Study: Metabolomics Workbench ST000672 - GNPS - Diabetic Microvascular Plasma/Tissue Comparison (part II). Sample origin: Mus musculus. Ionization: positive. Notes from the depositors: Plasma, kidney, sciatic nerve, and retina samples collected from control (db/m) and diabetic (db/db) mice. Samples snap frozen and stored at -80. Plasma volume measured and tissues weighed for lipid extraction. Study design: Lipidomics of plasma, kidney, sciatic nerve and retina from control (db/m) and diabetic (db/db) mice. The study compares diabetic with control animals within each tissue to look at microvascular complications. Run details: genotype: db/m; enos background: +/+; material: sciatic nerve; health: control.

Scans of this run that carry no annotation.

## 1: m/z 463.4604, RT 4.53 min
m/z 88.1114 (I=2) m/z 123.1157 (I=3) m/z 123.1297 (I=1) m/z 140.1418 (I=1) m/z 234.0911 (I=1) m/z 307.2993 (I=2) m/z 324.3262 (I=3) m/z 342.0244 (I=1) m/z 362.3272 (I=1) m/z 380.2281 (I=3) m/z 390.3735 (I=14) m/z 403.2881 (I=6) m/z 422.3166 (I=2) m/z 428.2544 (I=15) m/z 430.0774 (I=1) m/z 446.4302 (I=5) m/z 461.9563 (I=1) m/z 463.4601 (I=100)

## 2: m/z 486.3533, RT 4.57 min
m/z 85.0367 (I=1) m/z 88.1138 (I=39) m/z 96.0463 (I=1) m/z 100.1139 (I=1) m/z 132.1393 (I=2) m/z 217.9676 (I=2) m/z 360.9365 (I=2) m/z 399.2335 (I=2) m/z 399.2600 (I=3) m/z 413.2596 (I=11) m/z 426.0565 (I=1) m/z 426.3333 (I=10) m/z 427.3663 (I=1) m/z 451.2379 (I=2) m/z 468.3952 (I=2) m/z 469.3832 (I=4) m/z 484.6649 (I=1) m/z 486.3518 (I=100)

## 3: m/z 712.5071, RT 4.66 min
m/z 88.1146 (I=4) m/z 100.1115 (I=1) m/z 184.0679 (I=1) m/z 322.2094 (I=1) m/z 365.2232 (I=6) m/z 537.3205 (I=1) m/z 597.4671 (I=4) m/z 654.4464 (I=2) m/z 695.4624 (I=8) m/z 712.5153 (I=100)

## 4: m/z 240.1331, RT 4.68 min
m/z 85.0382 (I=8) m/z 105.0348 (I=5) m/z 111.0848 (I=5) m/z 127.0869 (I=58) m/z 149.0217 (I=9) m/z 153.0961 (I=20) m/z 155.1173 (I=8) m/z 156.0768 (I=6) m/z 157.9480 (I=6) m/z 180.1148 (I=5) m/z 180.9768 (I=6) m/z 195.1187 (I=21) m/z 198.0902 (I=5) m/z 198.1329 (I=12) m/z 205.1094 (I=5) m/z 223.1161 (I=20) m/z 223.1471 (I=7) m/z 240.1342 (I=100)

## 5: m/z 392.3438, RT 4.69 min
m/z 57.0724 (I=2) m/z 71.0868 (I=4) m/z 72.0917 (I=1) m/z 113.1326 (I=2) m/z 114.1363 (I=1) m/z 121.0284 (I=2) m/z 122.0311 (I=1) m/z 149.0230 (I=100) m/z 150.0263 (I=49) m/z 167.0328 (I=12) m/z 168.0369 (I=6) m/z 262.1506 (I=2) m/z 279.1567 (I=4) m/z 280.1618 (I=7) m/z 392.3442 (I=3)

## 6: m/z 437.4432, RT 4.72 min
m/z 71.0890 (I=10) m/z 85.1033 (I=11) m/z 88.1139 (I=97) m/z 100.1111 (I=11) m/z 121.0299 (I=13) m/z 149.0234 (I=100) m/z 150.0253 (I=46) m/z 150.0394 (I=7) m/z 167.0351 (I=21) m/z 168.0459 (I=9) m/z 265.2546 (I=24) m/z 279.1656 (I=10) m/z 336.1867 (I=22) m/z 339.2941 (I=11) m/z 391.2808 (I=14) m/z 392.2893 (I=97) m/z 420.3150 (I=89) m/z 437.4475 (I=46)

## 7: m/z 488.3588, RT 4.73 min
m/z 88.1095 (I=3) m/z 88.1161 (I=15) m/z 97.0746 (I=5) m/z 121.0687 (I=4) m/z 177.1045 (I=2) m/z 233.1887 (I=5) m/z 277.2180 (I=24) m/z 327.2603 (I=3) m/z 359.2151 (I=15) m/z 471.3318 (I=52) m/z 471.3534 (I=12) m/z 488.3541 (I=100)

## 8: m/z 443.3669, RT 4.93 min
m/z 59.0629 (I=3) m/z 149.0738 (I=10) m/z 256.9986 (I=4) m/z 295.2975 (I=2) m/z 338.9937 (I=9) m/z 339.0275 (I=5) m/z 366.3276 (I=11) m/z 366.3412 (I=16) m/z 383.3283 (I=3) m/z 425.3694 (I=4) m/z 425.4014 (I=7) m/z 443.3644 (I=100)

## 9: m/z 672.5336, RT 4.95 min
m/z 271.2074 (I=3) m/z 281.1168 (I=3) m/z 307.2488 (I=4) m/z 325.2436 (I=5) m/z 335.2376 (I=10) m/z 343.2676 (I=3) m/z 366.3404 (I=15) m/z 372.3218 (I=6) m/z 399.2388 (I=7) m/z 414.2992 (I=3) m/z 414.3279 (I=4) m/z 432.3098 (I=25) m/z 443.3670 (I=100) m/z 555.4171 (I=56) m/z 573.4260 (I=36) m/z 573.4950 (I=3) m/z 655.5129 (I=3) m/z 670.4089 (I=4)

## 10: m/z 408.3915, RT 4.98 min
m/z 57.0718 (I=2) m/z 71.0869 (I=4) m/z 113.1327 (I=2) m/z 121.0262 (I=2) m/z 149.0229 (I=100) m/z 167.0343 (I=13) m/z 261.1486 (I=3) m/z 279.1589 (I=7) m/z 334.3104 (I=1) m/z 391.2840 (I=50) m/z 391.3666 (I=3) m/z 408.3955 (I=30)

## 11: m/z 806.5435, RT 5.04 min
m/z 184.0732 (I=5) m/z 207.9952 (I=2) m/z 262.2535 (I=11) m/z 264.2684 (I=2) m/z 415.2709 (I=2) m/z 528.5134 (I=8) m/z 546.5219 (I=19) m/z 564.5408 (I=2) m/z 603.5339 (I=3) m/z 621.5439 (I=5) m/z 708.5760 (I=75) m/z 709.5394 (I=4) m/z 719.4702 (I=2) m/z 726.5198 (I=13) m/z 726.5806 (I=19) m/z 746.3503 (I=2) m/z 788.5420 (I=4) m/z 806.5532 (I=100)

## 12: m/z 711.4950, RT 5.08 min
m/z 59.0634 (I=7) m/z 184.0700 (I=2) m/z 413.2651 (I=7) m/z 570.4508 (I=9) m/z 711.5051 (I=100)

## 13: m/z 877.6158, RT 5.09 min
m/z 313.2743 (I=4) m/z 314.2758 (I=3) m/z 599.5018 (I=19) m/z 600.5054 (I=100) m/z 860.5338 (I=18)

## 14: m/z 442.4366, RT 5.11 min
m/z 59.0629 (I=56) m/z 87.0415 (I=1) m/z 88.1147 (I=5) m/z 100.1116 (I=1) m/z 102.1303 (I=2) m/z 165.0902 (I=3) m/z 205.1257 (I=1) m/z 354.2102 (I=1) m/z 389.3307 (I=1) m/z 425.2666 (I=4) m/z 425.3117 (I=3) m/z 442.4369 (I=100)

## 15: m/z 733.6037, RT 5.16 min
m/z 184.0733 (I=41) m/z 185.0724 (I=2) m/z 517.4843 (I=1) m/z 518.4781 (I=1) m/z 550.4621 (I=1) m/z 592.4908 (I=1) m/z 592.5048 (I=1) m/z 657.5344 (I=2) m/z 675.5440 (I=100)

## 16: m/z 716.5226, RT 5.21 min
m/z 184.0727 (I=2) m/z 571.6999 (I=1) m/z 572.3781 (I=1) m/z 573.4858 (I=100) m/z 601.5181 (I=2) m/z 631.4493 (I=6) m/z 657.3768 (I=2) m/z 699.5031 (I=10) m/z 716.5153 (I=22)

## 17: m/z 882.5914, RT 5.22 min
m/z 264.2672 (I=1) m/z 491.3930 (I=2) m/z 602.5240 (I=3) m/z 603.5371 (I=2) m/z 605.5272 (I=2) m/z 622.5449 (I=1) m/z 695.2705 (I=2) m/z 696.5140 (I=1) m/z 697.5103 (I=72) m/z 720.5331 (I=4) m/z 784.6157 (I=2) m/z 795.4922 (I=2) m/z 802.6078 (I=1) m/z 822.3447 (I=2) m/z 822.4847 (I=3) m/z 865.6011 (I=3) m/z 879.7587 (I=2) m/z 882.5842 (I=100)

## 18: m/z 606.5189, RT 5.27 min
m/z 104.1068 (I=47) m/z 184.0721 (I=100) m/z 414.2784 (I=47) m/z 526.4388 (I=27) m/z 588.4417 (I=42) m/z 606.5172 (I=21)

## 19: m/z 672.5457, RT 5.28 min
m/z 119.0895 (I=2) m/z 252.2669 (I=6) m/z 264.2661 (I=47) m/z 282.2848 (I=3) m/z 399.2294 (I=2) m/z 462.4623 (I=4) m/z 474.4675 (I=12) m/z 476.4844 (I=2) m/z 492.4751 (I=40) m/z 510.4821 (I=7) m/z 510.5061 (I=2) m/z 613.3492 (I=2) m/z 614.4683 (I=2) m/z 637.4574 (I=1) m/z 654.4658 (I=2) m/z 654.5261 (I=100) m/z 655.4431 (I=9) m/z 672.5385 (I=44)

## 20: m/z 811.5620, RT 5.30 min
m/z 339.2888 (I=5) m/z 340.2905 (I=5) m/z 625.5156 (I=10) m/z 626.5195 (I=100)

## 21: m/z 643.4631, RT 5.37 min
m/z 59.0634 (I=2) m/z 149.0738 (I=7) m/z 365.3410 (I=3) m/z 413.2754 (I=3) m/z 436.3754 (I=2) m/z 495.4021 (I=3) m/z 511.7886 (I=2) m/z 513.4080 (I=100) m/z 520.5068 (I=4) m/z 539.4572 (I=4) m/z 544.1367 (I=3) m/z 544.1554 (I=4) m/z 585.4800 (I=1) m/z 608.5293 (I=3) m/z 625.4602 (I=29) m/z 626.4791 (I=3) m/z 626.5127 (I=3) m/z 643.4722 (I=62)

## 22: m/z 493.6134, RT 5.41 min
m/z 60.0852 (I=5) m/z 84.0789 (I=4) m/z 100.1113 (I=4) m/z 102.1284 (I=100) m/z 103.0858 (I=4) m/z 103.1308 (I=32) m/z 149.0240 (I=5) m/z 252.0630 (I=3) m/z 264.2674 (I=6) m/z 265.2660 (I=5) m/z 283.2883 (I=4) m/z 367.3569 (I=5) m/z 404.3558 (I=8) m/z 420.3969 (I=8) m/z 448.3492 (I=7) m/z 462.3472 (I=4) m/z 476.2875 (I=12) m/z 476.4483 (I=5)

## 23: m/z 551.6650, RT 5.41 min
m/z 59.0643 (I=48) m/z 88.1145 (I=16) m/z 369.2353 (I=5) m/z 551.6635 (I=100)

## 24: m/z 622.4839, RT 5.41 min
m/z 184.0739 (I=27) m/z 314.9622 (I=2) m/z 342.2494 (I=2) m/z 351.3646 (I=2) m/z 358.2229 (I=2) m/z 360.2513 (I=2) m/z 362.2756 (I=5) m/z 366.2427 (I=7) m/z 384.2626 (I=4) m/z 425.3954 (I=5) m/z 443.4141 (I=2) m/z 507.4600 (I=2) m/z 513.4192 (I=8) m/z 527.2285 (I=4) m/z 557.2518 (I=6) m/z 604.4512 (I=5) m/z 604.4792 (I=5) m/z 622.4817 (I=100)

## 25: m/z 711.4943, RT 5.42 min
m/z 59.0628 (I=2) m/z 252.2619 (I=1) m/z 264.2678 (I=9) m/z 265.2676 (I=4) m/z 265.2830 (I=1) m/z 267.2816 (I=1) m/z 282.2772 (I=1) m/z 413.2725 (I=2) m/z 528.4612 (I=3) m/z 528.4798 (I=3) m/z 530.5014 (I=2) m/z 531.5259 (I=5) m/z 548.5368 (I=1) m/z 549.5465 (I=1) m/z 596.4878 (I=2) m/z 652.4426 (I=1) m/z 652.4719 (I=8) m/z 711.5049 (I=100)

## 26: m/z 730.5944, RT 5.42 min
m/z 59.0632 (I=15) m/z 184.0738 (I=88) m/z 264.2685 (I=35) m/z 265.2705 (I=15) m/z 266.2776 (I=10) m/z 339.2873 (I=10) m/z 392.3012 (I=7) m/z 474.4606 (I=8) m/z 492.4760 (I=34) m/z 510.4806 (I=6) m/z 532.5447 (I=6) m/z 549.5305 (I=6) m/z 550.5504 (I=19) m/z 587.4988 (I=7) m/z 654.5239 (I=70) m/z 672.5359 (I=29) m/z 672.5582 (I=13) m/z 712.5968 (I=100)

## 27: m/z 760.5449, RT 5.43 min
m/z 184.0730 (I=52) m/z 563.5072 (I=1) m/z 575.5015 (I=100) m/z 619.4695 (I=2) m/z 619.5326 (I=3) m/z 702.5644 (I=12) m/z 758.1479 (I=2)

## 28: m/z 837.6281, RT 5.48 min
m/z 184.0728 (I=5) m/z 577.5173 (I=25) m/z 650.5166 (I=1) m/z 651.5345 (I=10) m/z 652.5347 (I=100) m/z 695.5203 (I=1) m/z 696.5027 (I=22) m/z 737.6104 (I=1) m/z 739.6142 (I=2) m/z 750.4265 (I=2) m/z 777.5055 (I=2) m/z 778.5993 (I=3) m/z 779.5402 (I=41)

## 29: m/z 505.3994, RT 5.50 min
m/z 59.0637 (I=24) m/z 59.0837 (I=1) m/z 391.2736 (I=4) m/z 422.1965 (I=3) m/z 427.3875 (I=4) m/z 431.3782 (I=5) m/z 432.3608 (I=3) m/z 432.3854 (I=10) m/z 505.3996 (I=100)

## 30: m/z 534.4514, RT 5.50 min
m/z 88.1136 (I=40) m/z 102.1283 (I=2) m/z 123.1148 (I=2) m/z 144.1138 (I=6) m/z 395.3519 (I=2) m/z 395.3673 (I=2) m/z 439.1135 (I=4) m/z 460.4060 (I=6) m/z 461.4179 (I=26) m/z 475.3651 (I=7) m/z 499.2134 (I=2) m/z 534.4582 (I=100)
